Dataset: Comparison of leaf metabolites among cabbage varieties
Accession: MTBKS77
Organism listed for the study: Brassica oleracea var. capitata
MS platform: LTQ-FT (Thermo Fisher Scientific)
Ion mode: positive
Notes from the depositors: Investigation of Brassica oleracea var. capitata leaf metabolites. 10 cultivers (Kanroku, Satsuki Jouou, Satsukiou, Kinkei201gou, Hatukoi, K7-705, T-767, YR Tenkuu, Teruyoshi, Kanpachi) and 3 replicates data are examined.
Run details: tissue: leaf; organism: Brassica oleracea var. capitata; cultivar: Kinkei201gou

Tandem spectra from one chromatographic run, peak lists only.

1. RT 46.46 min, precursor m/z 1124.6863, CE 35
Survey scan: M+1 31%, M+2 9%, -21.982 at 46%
1106.6329; 241
1105.6394; 197
1096.7638; 39
1095.6340; 41
1066.6416; 999
1065.6711; 999
1038.5879; 37
1037.6202; 36
995.6604; 72
994.5208; 78

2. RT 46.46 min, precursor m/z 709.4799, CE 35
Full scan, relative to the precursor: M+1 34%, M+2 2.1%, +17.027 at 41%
691.3527; 31
677.2291; 25
611.7204; 67
597.5804; 999
596.7404; 153
595.9350; 49
579.7875; 34
541.6551; 55
509.3843; 39
500.3854; 30

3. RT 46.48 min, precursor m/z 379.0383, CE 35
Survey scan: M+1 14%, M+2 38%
310.9604; 999
309.9787; 310

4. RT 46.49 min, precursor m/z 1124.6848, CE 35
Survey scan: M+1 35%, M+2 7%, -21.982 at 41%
1106.6506; 275
1105.6564; 181
1096.6998; 43
1095.5978; 26
1066.6385; 999
1065.5945; 800
1038.7598; 46
1037.6987; 25
995.6885; 73
994.5527; 57

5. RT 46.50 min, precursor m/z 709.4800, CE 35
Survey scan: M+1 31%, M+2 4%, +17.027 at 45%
691.5450; 28
690.8569; 86
611.5433; 60
597.4330; 999
596.6324; 193
579.4855; 29
370.7742; 22

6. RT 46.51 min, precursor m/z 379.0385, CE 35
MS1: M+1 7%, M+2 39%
310.9277; 999
309.9791; 332

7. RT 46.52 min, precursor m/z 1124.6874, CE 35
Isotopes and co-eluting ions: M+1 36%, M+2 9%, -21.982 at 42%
1106.6211; 254
1105.6580; 182
1096.6279; 41
1095.6071; 31
1066.5939; 999
1065.6589; 839
1038.6748; 38
1037.6108; 33
995.6298; 66
994.5537; 62

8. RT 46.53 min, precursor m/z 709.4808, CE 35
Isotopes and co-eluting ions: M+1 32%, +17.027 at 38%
691.1314; 88
611.5873; 37
597.5714; 999
596.9115; 130
595.7194; 22
579.5861; 27

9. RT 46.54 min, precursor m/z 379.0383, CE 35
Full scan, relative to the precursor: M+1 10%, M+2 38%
310.9731; 999
309.9947; 293

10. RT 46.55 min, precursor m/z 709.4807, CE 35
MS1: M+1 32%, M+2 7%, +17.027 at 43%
690.9435; 22
611.4891; 37
597.6356; 999
596.9393; 237
595.8495; 26
579.3996; 25
561.3740; 24
523.1932; 29

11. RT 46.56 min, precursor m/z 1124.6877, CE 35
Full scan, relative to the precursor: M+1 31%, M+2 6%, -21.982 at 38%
1106.6564; 249
1105.5708; 153
1096.6748; 35
1067.6821; 27
1066.6274; 999
1065.6223; 720
1038.6315; 33
995.6965; 59
994.6975; 55
864.4175; 21

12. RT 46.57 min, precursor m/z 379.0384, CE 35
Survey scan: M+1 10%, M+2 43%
310.9547; 999
309.9789; 301

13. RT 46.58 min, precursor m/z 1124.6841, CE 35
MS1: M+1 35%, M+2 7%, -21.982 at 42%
1106.6180; 250
1105.6445; 143
1096.6085; 40
1066.6248; 999
1065.6362; 638
1038.6968; 33
1037.6981; 27
995.5797; 59
994.6067; 44
863.4525; 21

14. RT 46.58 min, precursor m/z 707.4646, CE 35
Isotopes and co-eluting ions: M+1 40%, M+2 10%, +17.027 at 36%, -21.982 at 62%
689.3493; 33
675.5530; 32
613.3797; 56
609.3121; 35
595.5101; 999
521.4243; 32

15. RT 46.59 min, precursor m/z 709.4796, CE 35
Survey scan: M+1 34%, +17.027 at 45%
691.4692; 30
629.3057; 22
611.1773; 32
597.4754; 999
596.7358; 104
579.3965; 38
510.6849; 24

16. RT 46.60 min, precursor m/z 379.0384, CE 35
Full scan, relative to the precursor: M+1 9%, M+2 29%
310.9771; 999
310.0121; 358

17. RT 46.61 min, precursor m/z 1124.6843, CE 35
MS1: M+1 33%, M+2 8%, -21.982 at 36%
1106.6237; 283
1105.6356; 172
1096.7396; 44
1095.5746; 30
1066.6705; 999
1065.7872; 940
1038.6471; 39
995.5900; 71
994.6187; 56
864.6287; 26

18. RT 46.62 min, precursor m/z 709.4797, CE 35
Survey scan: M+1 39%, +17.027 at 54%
597.4077; 999

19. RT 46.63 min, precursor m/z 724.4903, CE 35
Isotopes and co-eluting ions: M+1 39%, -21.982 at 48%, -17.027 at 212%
706.4202; 522
693.3810; 337
688.0473; 354
626.3831; 379
612.4103; 999
607.3880; 406
448.5452; 261
424.3719; 308
317.3098; 427
249.0703; 275

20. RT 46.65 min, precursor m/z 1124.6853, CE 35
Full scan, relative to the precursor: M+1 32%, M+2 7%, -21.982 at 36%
1106.6931; 230
1105.8031; 153
1096.7563; 38
1066.6422; 999
1065.6556; 554
1062.7345; 23
1038.6486; 29
995.6083; 71
994.6210; 45
864.5591; 25

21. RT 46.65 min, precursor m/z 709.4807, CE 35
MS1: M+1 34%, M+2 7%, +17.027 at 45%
691.2081; 29
611.4569; 20
597.5252; 999
596.8228; 245
579.5007; 27
541.4247; 23

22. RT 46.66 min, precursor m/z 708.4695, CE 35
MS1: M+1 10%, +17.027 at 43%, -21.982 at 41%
690.6995; 77
614.4874; 74
613.4457; 66
610.4252; 66
596.4026; 999
595.4211; 452
578.5686; 37
542.5600; 45
500.3292; 37
383.3411; 42

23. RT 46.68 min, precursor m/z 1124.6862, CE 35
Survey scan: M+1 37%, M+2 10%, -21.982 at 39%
1106.6268; 238
1105.6415; 130
1096.6643; 40
1067.6151; 24
1066.6249; 999
1065.6284; 585
1038.6528; 36
1037.7269; 24
995.6531; 81
994.5443; 38

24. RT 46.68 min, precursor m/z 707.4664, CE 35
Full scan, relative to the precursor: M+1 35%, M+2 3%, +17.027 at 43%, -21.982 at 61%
689.5427; 56
675.3176; 23
627.5016; 21
613.5208; 29
609.2820; 24
595.5363; 999
577.6936; 43
539.3487; 48
521.6567; 42

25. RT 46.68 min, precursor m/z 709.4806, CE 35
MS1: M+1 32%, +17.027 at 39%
691.4173; 29
611.3472; 25
597.4365; 999

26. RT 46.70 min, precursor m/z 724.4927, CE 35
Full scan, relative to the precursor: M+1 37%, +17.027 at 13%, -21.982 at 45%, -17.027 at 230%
707.2609; 437
680.1019; 432
639.3537; 451
626.1623; 448
612.4276; 999
606.3284; 448
595.7515; 479
594.4678; 406
574.5303; 432
498.1373; 536

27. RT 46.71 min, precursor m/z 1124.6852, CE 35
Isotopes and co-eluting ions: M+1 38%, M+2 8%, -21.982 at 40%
1106.6208; 247
1105.6527; 194
1096.6655; 37
1095.5913; 26
1067.5970; 24
1066.6050; 999
1065.6028; 764
1038.7383; 37
995.6295; 66
994.6868; 61

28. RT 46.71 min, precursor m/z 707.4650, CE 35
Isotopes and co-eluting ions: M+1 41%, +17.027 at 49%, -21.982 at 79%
689.3741; 35
675.5295; 23
613.3956; 101
609.5768; 29
595.5081; 999
593.4185; 23
577.4244; 35
539.5294; 25
451.2546; 23

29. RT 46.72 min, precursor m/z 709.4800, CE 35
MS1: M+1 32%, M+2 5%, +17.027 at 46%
691.7294; 20
677.3014; 74
611.6686; 50
597.4971; 999
596.6169; 111
595.4147; 48
448.3219; 27

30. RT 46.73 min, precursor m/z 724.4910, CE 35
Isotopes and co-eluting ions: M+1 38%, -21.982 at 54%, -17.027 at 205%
706.5187; 685
679.8690; 881
666.2949; 367
630.4694; 430
626.5618; 550
624.4047; 618
612.4639; 600
611.6738; 564
607.4579; 760
544.4174; 999
